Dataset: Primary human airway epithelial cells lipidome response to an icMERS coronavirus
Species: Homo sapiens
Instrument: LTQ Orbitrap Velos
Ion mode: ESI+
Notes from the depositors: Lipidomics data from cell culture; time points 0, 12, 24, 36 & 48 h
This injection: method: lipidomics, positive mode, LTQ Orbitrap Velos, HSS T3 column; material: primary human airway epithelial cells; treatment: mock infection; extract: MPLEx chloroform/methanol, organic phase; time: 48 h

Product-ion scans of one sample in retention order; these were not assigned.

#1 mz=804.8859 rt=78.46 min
-----
787.8350;100
787.0243;63
663.6492;38
747.0050;30
745.4784;27
591.6644;17
357.3405;17
720.4371;17
603.7733;14
769.1555;14
701.2677;12
747.6998;11
455.3858;10
305.2912;10
758.9014;10
661.8210;9
669.1154;9
507.6569;9
688.7528;9
788.7767;9
762.4131;9
716.8118;9
-----

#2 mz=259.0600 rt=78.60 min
-----
162.1820;100
241.1844;81
185.1385;67
198.2306;52
199.1738;50
200.1468;47
229.2453;46
242.1359;38
202.1763;30
203.2423;29
240.2472;22
217.1498;19
156.1646;15
218.2166;11
129.0898;11
216.2428;9
201.1210;9
157.1810;9
189.2177;7
186.2229;7
144.1436;7
161.1926;6
-----

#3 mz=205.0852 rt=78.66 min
-----
163.1312;100
149.0392;82
187.2036;41
188.1585;40
146.9807;17
164.0347;15
105.1120;14
177.1981;9
129.0915;6
134.9990;5
169.1855;4
100.1087;4
147.8539;4
145.1061;4
160.1943;3
131.1629;2
-----

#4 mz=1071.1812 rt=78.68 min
-----
1054.3462;100
1053.1981;73
1011.0540;28
941.6484;21
1012.1465;20
741.8143;17
720.4113;13
986.5149;13
1039.6350;12
967.7955;10
1027.8263;10
984.8257;9
1008.0502;9
948.6520;9
1026.9869;8
1009.1672;8
802.6970;8
901.8638;8
1055.3790;7
942.5204;7
984.1248;7
765.5602;7
-----

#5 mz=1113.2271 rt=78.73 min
-----
1113.2422;100
1096.2639;15
1104.3292;8
1081.2802;7
1095.3698;5
1055.0747;5
846.5977;5
642.6266;4
1071.2944;4
933.6202;4
524.7484;4
1088.5028;4
1053.3185;4
951.3983;4
1059.6464;3
1053.9502;3
510.4776;3
1037.3101;3
829.1500;3
917.6123;3
854.4674;3
978.8413;3
-----

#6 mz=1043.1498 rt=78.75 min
-----
1024.8546;100
1026.1688;61
1008.6643;19
958.0692;18
831.5149;18
790.6620;14
881.8290;14
1002.0719;13
893.5682;12
414.4622;12
882.8312;11
983.1443;11
1027.7365;11
607.8988;11
958.8904;10
852.9337;10
998.9106;10
868.9075;10
839.7308;9
1001.2694;9
857.9991;9
857.2319;9
-----

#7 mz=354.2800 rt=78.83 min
-----
103.0929;100
175.1253;64
337.2996;30
118.1094;29
267.0445;4
-----

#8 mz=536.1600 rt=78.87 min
-----
299.0608;100
281.0503;56
415.0351;50
149.0445;43
476.8687;28
359.0272;16
344.9752;15
167.0550;15
417.8559;14
223.0628;10
221.0838;9
341.0163;7
503.1064;6
320.9184;6
239.0939;6
451.8619;4
476.7591;3
358.8430;3
434.8577;2
297.0825;2
326.9630;2
225.0424;2
-----

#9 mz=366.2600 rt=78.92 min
-----
154.1198;100
268.2997;68
281.1136;33
136.9431;28
186.0140;27
215.0620;26
95.0851;25
134.8344;24
186.1627;24
107.1431;22
239.1439;22
217.9888;21
-----

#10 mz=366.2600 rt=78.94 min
-----
348.2924;100
349.3348;33
306.2132;19
309.1525;14
154.1599;13
308.2244;13
281.1533;12
307.1188;9
324.2386;8
323.3103;7
169.1210;5
264.8111;5
282.0702;5
225.1958;4
350.1585;4
236.1889;4
133.0524;3
211.0945;3
240.2464;3
296.3252;3
303.2743;3
185.0198;3
-----

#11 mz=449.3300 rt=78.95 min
-----
123.1168;100
150.0274;59
109.1016;56
299.0757;49
149.0247;48
395.4387;47
135.0278;46
115.9492;46
391.2292;45
367.2896;43
117.0896;41
361.2814;39
-----

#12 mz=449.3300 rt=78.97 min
-----
431.4083;100
364.2514;27
391.2032;26
432.3825;26
389.2706;25
433.2130;22
365.1068;21
291.1687;20
290.0215;19
141.1223;14
390.1907;12
142.1304;12
361.1835;11
392.1893;11
179.0645;11
98.9979;9
413.4173;9
375.3317;8
403.3502;8
307.2236;7
309.3059;7
308.1822;7
-----

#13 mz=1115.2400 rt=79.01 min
-----
1097.7844;100
863.6566;43
1069.1954;32
863.0380;21
288.1708;19
1017.3606;19
1068.4751;18
1035.7373;18
1056.3740;17
1087.4789;16
272.2989;16
922.0741;16
1022.3275;16
707.3523;16
300.3232;14
1057.9645;14
1079.8082;14
514.0215;13
1070.9606;13
866.3907;11
547.1522;10
953.8004;9
-----

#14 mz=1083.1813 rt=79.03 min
-----
1066.4742;100
1065.3013;83
1024.3997;34
998.0503;30
998.9421;22
1047.2438;22
1048.2611;18
1025.6296;15
831.6057;14
1023.3519;11
959.2275;11
954.2764;9
1005.0120;9
735.7125;8
701.7564;8
451.3280;8
978.2428;8
1009.0293;7
953.1223;7
964.9581;7
1009.8959;7
420.4971;7
-----

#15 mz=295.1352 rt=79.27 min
-----
277.2649;100
278.2535;58
196.1717;37
180.1471;31
237.1721;23
235.2210;16
253.2215;10
195.1144;10
183.2294;9
278.9214;8
223.1754;7
239.2264;6
197.1928;5
208.9850;4
193.2292;4
236.1198;3
207.1464;3
163.1562;3
219.2350;3
211.2564;2
149.1196;2
262.2002;2
-----

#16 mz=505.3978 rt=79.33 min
-----
487.4988;100
488.4585;35
497.0680;34
445.3528;30
447.1595;25
421.0931;19
463.2630;17
283.1411;15
420.2146;12
360.1866;7
363.0935;7
221.1914;7
417.2221;6
359.3324;6
405.3694;6
431.4273;6
422.1188;6
375.3310;6
470.5013;5
469.4890;5
307.3385;5
441.3525;5
-----

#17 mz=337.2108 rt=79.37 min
-----
319.2486;100
277.2969;36
320.2511;32
278.9662;25
294.8835;21
293.2468;12
238.2301;12
309.1114;12
179.0725;11
253.2215;9
247.2652;8
177.1100;8
265.2455;7
251.0836;7
308.1009;6
234.2223;5
301.1709;5
169.1601;5
225.2386;5
220.1236;5
200.2554;4
252.0827;4
-----

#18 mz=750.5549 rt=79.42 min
-----
707.6599;100
732.7980;88
390.3311;45
733.5765;35
690.8071;32
715.5648;25
692.6195;24
626.7252;16
704.2953;16
663.4637;15
676.6619;15
666.1786;15
691.7123;14
665.3334;13
566.8740;13
706.6825;13
542.1493;12
601.9819;11
387.1868;11
668.8849;10
609.5509;9
652.7252;9
-----

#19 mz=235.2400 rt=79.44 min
-----
118.1512;100
178.2020;27
138.1172;14
193.0453;12
217.2456;6
132.1510;6
175.0796;4
218.2643;3
-----

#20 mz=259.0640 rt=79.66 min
-----
162.1065;100
241.1842;48
185.1969;44
200.1549;37
202.2228;28
217.1899;28
242.1674;18
201.1274;16
160.0651;9
240.2998;9
163.1236;8
197.2303;8
188.1875;7
215.0253;6
170.1698;5
231.2545;5
145.1557;5
179.1593;4
59.0824;4
155.1158;4
144.0701;4
97.1121;3
-----

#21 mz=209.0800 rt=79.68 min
-----
191.0287;100
148.9862;83
167.0023;45
152.1401;18
151.1777;11
190.2398;8
181.0937;5
166.1896;4
192.1552;4
168.0526;3
139.0490;2
-----

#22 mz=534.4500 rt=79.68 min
-----
474.8698;100
492.8796;45
475.8726;24
347.9212;23
322.9146;17
415.8563;13
433.8668;11
288.9075;11
493.8819;9
304.9035;9
306.9172;7
431.8506;6
317.9086;5
300.9069;4
474.7624;4
245.7212;4
341.0514;3
432.8748;3
507.5227;3
286.0703;3
149.1600;3
198.9311;3
-----

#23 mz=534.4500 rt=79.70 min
-----
516.4780;100
517.5258;62
475.0124;43
448.9817;28
474.2143;22
450.0508;21
476.0710;15
415.9386;13
477.1064;13
499.3729;13
296.3503;11
491.5298;10
471.4043;9
492.4669;8
312.2285;8
460.3631;8
458.7468;7
498.3006;7
391.2451;7
347.0973;6
436.8744;6
493.1785;5
-----

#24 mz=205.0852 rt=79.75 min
-----
162.9316;100
149.0003;75
187.1606;56
188.0505;43
164.0093;21
146.9164;11
144.9516;10
177.0957;7
109.9288;4
133.1069;4
160.9916;4
159.0663;4
113.0620;3
114.9281;3
-----

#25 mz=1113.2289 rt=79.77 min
-----
1025.3136;100
1095.0399;82
1052.8730;80
1095.7241;58
1041.1453;53
1070.4805;50
1078.6578;47
862.9043;45
1029.0714;44
726.9546;42
505.3824;40
590.7925;39
1069.2866;39
992.3636;34
452.4058;33
860.6115;32
933.2036;29
620.5795;29
1085.0509;26
1073.4390;24
1086.7466;23
1055.4656;20
-----

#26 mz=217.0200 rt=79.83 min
-----
157.1013;100
176.0739;34
199.1351;29
158.0418;20
59.0373;17
156.1208;12
155.1045;11
173.1277;11
200.1159;8
147.1458;6
143.0728;4
114.1342;4
111.0853;4
159.1901;3
198.1726;3
115.0792;3
188.1305;2
-----

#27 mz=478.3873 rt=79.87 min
-----
419.8511;100
360.8369;36
322.9140;31
304.9026;14
167.9924;8
418.8545;7
263.9003;5
179.0353;5
281.9073;3
107.9664;3
396.6703;3
106.9035;3
449.4683;3
131.8590;2
114.9094;2
234.8129;2
463.8119;2
-----

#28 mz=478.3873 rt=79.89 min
-----
460.4452;100
461.4551;71
393.0242;33
418.4122;31
394.0968;23
443.2895;20
436.9334;19
469.9237;17
369.3153;14
379.2774;12
347.2259;10
305.3464;10
449.9885;9
417.4403;9
348.9720;8
406.3519;8
360.2978;7
459.5383;7
442.1176;7
372.3209;7
410.4330;7
403.3682;7
-----

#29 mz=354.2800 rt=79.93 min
-----
103.0668;100
175.0679;65
337.2545;35
118.0826;35
336.1950;8
267.0626;3
294.2631;2
-----

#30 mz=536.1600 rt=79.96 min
-----
299.0607;100
281.0502;56
415.0351;49
149.0444;42
476.8685;32
417.8556;17
344.9753;16
167.0549;16
359.0272;15
223.0628;11
221.0835;9
503.1056;7
341.0164;6
320.9179;6
239.0944;5
451.8616;4
476.7565;4
434.8589;3
358.8431;3
322.9150;3
302.9069;3
433.8510;2
-----

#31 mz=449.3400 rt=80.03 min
-----
433.1690;100
389.4059;93
391.3350;93
432.3629;91
430.9120;68
291.1929;54
290.2326;49
407.1221;40
390.2688;32
365.1810;26
367.3435;25
363.6646;24
309.3019;24
347.3062;20
405.3663;20
413.6660;19
440.6752;18
403.4966;18
361.1755;17
386.2181;16
151.1388;16
333.1334;15
-----

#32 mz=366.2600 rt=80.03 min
-----
154.1192;100
281.1147;48
309.0074;47
123.1170;39
101.0444;33
327.0495;32
141.9603;32
286.9010;31
255.7183;31
-----

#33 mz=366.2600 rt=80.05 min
-----
348.3689;100
349.3864;82
306.1712;59
154.0215;32
324.1762;22
309.1438;21
307.2237;17
268.3058;16
281.2289;13
330.2894;13
338.3710;12
308.2680;12
279.1525;9
331.3410;9
284.3431;8
288.7462;7
239.2006;7
179.2160;7
304.0783;5
269.2106;5
267.1982;5
264.2482;4
-----

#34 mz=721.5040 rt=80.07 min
-----
703.6095;100
595.5117;62
704.6510;34
636.1930;34
663.6572;28
661.7219;19
184.1189;19
662.9192;17
637.2181;16
597.6331;15
677.6010;14
705.5522;11
647.6976;10
688.6354;10
605.6204;10
632.7607;10
613.6583;10
387.3736;10
660.9591;9
466.9825;9
676.7578;8
478.3355;8
-----

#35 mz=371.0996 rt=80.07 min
-----
195.0354;100
116.9676;46
285.0085;28
352.3929;14
268.9489;7
355.0688;5
310.9947;4
353.3975;4
240.0564;4
299.0607;3
217.0751;3
118.9830;2
281.0505;2
184.8557;2
192.8965;2
-----

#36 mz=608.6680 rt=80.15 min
-----
590.7954;100
591.7626;63
552.4377;8
-----

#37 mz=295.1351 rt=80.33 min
-----
238.1890;100
277.2448;55
278.2567;38
196.2235;17
235.1381;13
140.1659;13
180.2281;12
237.2207;9
195.2092;7
138.1288;5
178.0661;4
154.1883;4
197.1259;4
239.2214;4
259.3042;3
198.1765;3
253.2143;3
233.1811;3
153.1292;3
241.2042;2
179.1664;2
139.0980;2
-----

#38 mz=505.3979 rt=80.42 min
-----
487.4822;100
488.5054;41
447.3592;25
283.1093;23
497.1265;20
420.1212;18
445.3211;16
421.3380;15
417.2951;15
384.7040;13
222.1925;11
355.0829;11
282.2563;10
281.1938;10
442.7939;9
431.3746;9
469.3079;9
448.1277;8
446.0851;8
449.2958;7
416.3416;7
131.9973;7
-----

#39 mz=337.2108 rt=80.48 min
-----
319.2723;100
320.2829;22
277.2518;19
301.3291;16
179.1165;12
295.2322;10
293.2812;10
279.2054;9
239.2484;7
278.2691;7
261.1250;6
235.1783;6
225.2310;5
253.2143;5
280.2866;4
304.2217;4
328.3866;4
233.1797;4
281.2693;4
267.3156;4
181.2316;4
223.2662;4
-----

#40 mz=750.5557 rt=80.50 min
-----
732.6918;100
707.7708;76
665.3771;27
733.9257;24
626.6469;20
692.5775;20
299.7327;19
386.8307;17
714.6576;15
652.7557;15
693.3917;15
430.3048;13
492.7578;12
657.0052;11
690.5935;11
689.8303;10
566.4451;10
438.4120;10
661.9879;9
517.7050;9
666.0698;9
616.4034;9
-----

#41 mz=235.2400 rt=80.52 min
-----
118.0838;100
178.1197;22
138.0748;19
193.0150;12
217.1253;7
132.0763;6
218.1237;4
153.1674;3
175.1007;3
177.1403;2
-----

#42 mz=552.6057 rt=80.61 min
-----
534.6622;100
535.6588;79
496.3443;15
313.2140;14
297.2849;13
495.3226;8
494.3789;8
467.2444;7
-----

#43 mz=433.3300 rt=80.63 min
-----
98.9840;100
210.9497;26
208.9522;17
149.0229;10
154.1204;6
239.0015;4
320.9202;4
295.9278;3
155.1210;3
235.8841;3
-----

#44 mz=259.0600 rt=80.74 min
-----
162.0909;100
185.2228;36
199.1628;34
229.1579;28
241.2024;27
202.1946;26
231.1743;21
242.1082;17
200.0923;13
217.1414;11
230.2274;10
240.2802;8
129.1232;8
177.0734;7
215.2093;6
153.1354;5
218.1413;5
187.0920;5
216.2035;5
186.2326;4
122.0804;3
169.1442;3
-----

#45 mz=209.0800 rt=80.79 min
-----
191.0301;100
149.0868;87
167.0403;55
152.1655;15
192.0816;9
181.2019;4
163.1861;3
135.0404;3
137.1177;2
139.1794;2
-----

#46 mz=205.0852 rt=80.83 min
-----
149.0732;100
163.0189;96
187.1580;50
163.9862;29
147.1086;20
105.0837;16
187.9988;15
158.1766;9
121.0770;9
148.0525;9
133.0424;7
139.1836;6
120.0092;5
175.1030;4
159.1575;4
161.8600;4
186.2009;3
172.1888;3
107.1192;2
-----

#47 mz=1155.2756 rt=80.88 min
-----
1137.3241;100
1112.0944;60
754.8369;31
940.9105;30
340.2628;30
1127.0994;29
700.8746;25
1116.8273;25
541.4915;24
1066.9019;23
760.6313;23
1138.7822;23
579.3015;22
995.3069;22
1097.1414;21
868.7576;17
502.4388;16
1039.8462;11
807.8654;11
578.2552;8
1025.1570;8
668.3141;6
-----

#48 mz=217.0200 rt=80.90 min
-----
157.0579;100
158.0403;37
199.1003;30
175.9600;23
156.1109;10
173.0766;10
159.0406;8
175.1226;8
155.0737;7
200.1108;7
114.1279;5
174.0925;5
115.0915;4
147.1419;3
160.0111;3
160.9659;3
63.0191;2
-----

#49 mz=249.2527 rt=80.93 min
-----
132.1381;100
118.1225;37
192.1378;4
-----

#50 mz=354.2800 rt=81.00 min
-----
103.0533;100
175.0851;62
118.0936;38
337.2700;35
336.3369;7
266.9776;4
294.2304;2
-----

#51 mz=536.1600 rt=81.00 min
-----
299.0607;100
415.0351;53
281.0502;53
149.0444;42
476.8687;33
417.8557;17
167.0549;16
359.0272;16
344.9753;12
221.0837;9
223.0630;9
503.1061;8
341.0167;7
239.0942;7
476.7567;5
320.9190;5
451.8604;4
322.9134;4
434.8583;3
358.8433;3
302.9075;2
297.0811;2
-----

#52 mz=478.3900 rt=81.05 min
-----
419.8512;100
360.8371;32
322.9135;28
304.9034;15
478.3835;6
418.8553;6
167.9941;5
107.9663;5
179.0357;5
263.8997;4
437.8603;3
281.9137;3
390.7219;2
273.9190;2
257.1988;2
-----

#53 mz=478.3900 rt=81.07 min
-----
460.3397;100
461.4415;92
420.7206;29
393.2242;28
419.6584;22
442.4709;15
404.3744;13
470.0552;12
443.3716;12
415.3183;11
394.0533;10
422.1751;8
436.3333;8
379.2590;8
362.1893;7
462.3654;7
362.9121;7
435.2925;7
448.4674;7
346.2758;7
371.9589;7
438.3550;7
-----

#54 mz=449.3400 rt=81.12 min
-----
431.3950;100
391.2004;30
432.2679;23
433.1486;23
290.2578;18
141.1835;17
142.1210;16
365.0601;15
291.2246;15
289.1925;14
389.2378;14
413.4056;13
364.0323;11
390.2156;10
343.3002;10
309.1677;9
307.3028;9
407.1501;8
179.1018;7
305.3616;7
313.1992;6
363.0110;5
-----

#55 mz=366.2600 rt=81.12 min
-----
154.1201;100
268.2990;78
227.0427;40
158.1022;33
216.0767;26
128.0165;26
190.8754;25
112.9998;23
-----

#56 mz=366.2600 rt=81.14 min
-----
348.3172;100
306.1641;44
349.3579;31
309.1508;29
307.1272;13
282.0265;12
321.3134;11
336.9544;10
323.1985;8
324.1985;8
271.1286;8
285.2518;8
322.2099;8
170.1145;6
250.2382;6
303.2410;6
338.3565;6
300.2338;5
227.2583;5
331.3265;5
308.2841;5
238.1641;5
-----

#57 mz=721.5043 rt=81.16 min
-----
703.7427;100
595.5286;98
704.6963;90
661.6382;72
702.7434;59
580.7114;43
597.6294;33
636.2957;33
662.5746;27
574.6981;27
665.6409;25
705.8086;25
676.8230;23
663.5452;22
594.8033;21
559.0142;20
635.4606;19
547.7462;19
579.7490;18
606.8551;18
425.0321;17
491.4918;17
-----

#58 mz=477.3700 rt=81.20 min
-----
459.4595;100
460.4848;69
419.0369;28
417.3652;26
392.4643;18
441.2232;15
403.2110;13
371.1899;11
443.0571;11
393.3436;10
420.1339;10
458.4404;9
431.4472;9
389.4033;9
283.3121;8
397.3602;8
316.7551;7
395.2206;7
421.3664;6
468.8716;6
399.4752;6
330.8220;6
-----

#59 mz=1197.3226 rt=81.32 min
-----
1179.5968;100
783.8098;65
1137.2627;63
1180.4877;55
618.1788;48
1112.1434;46
680.5743;44
1017.2904;44
1139.2721;41
1153.4745;36
1155.4672;32
1082.6360;28
1113.0973;28
1023.2120;25
910.9042;24
760.0896;24
944.5265;20
588.6522;18
1149.7820;17
1101.1510;15
-----

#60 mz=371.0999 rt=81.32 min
-----
195.0354;100
116.9676;40
285.0086;32
352.3919;15
268.9495;9
310.9968;5
353.3967;4
355.0685;4
254.0729;4
299.0592;3
217.0729;3
104.9920;3
118.9835;2
209.0772;2
192.8987;2
-----
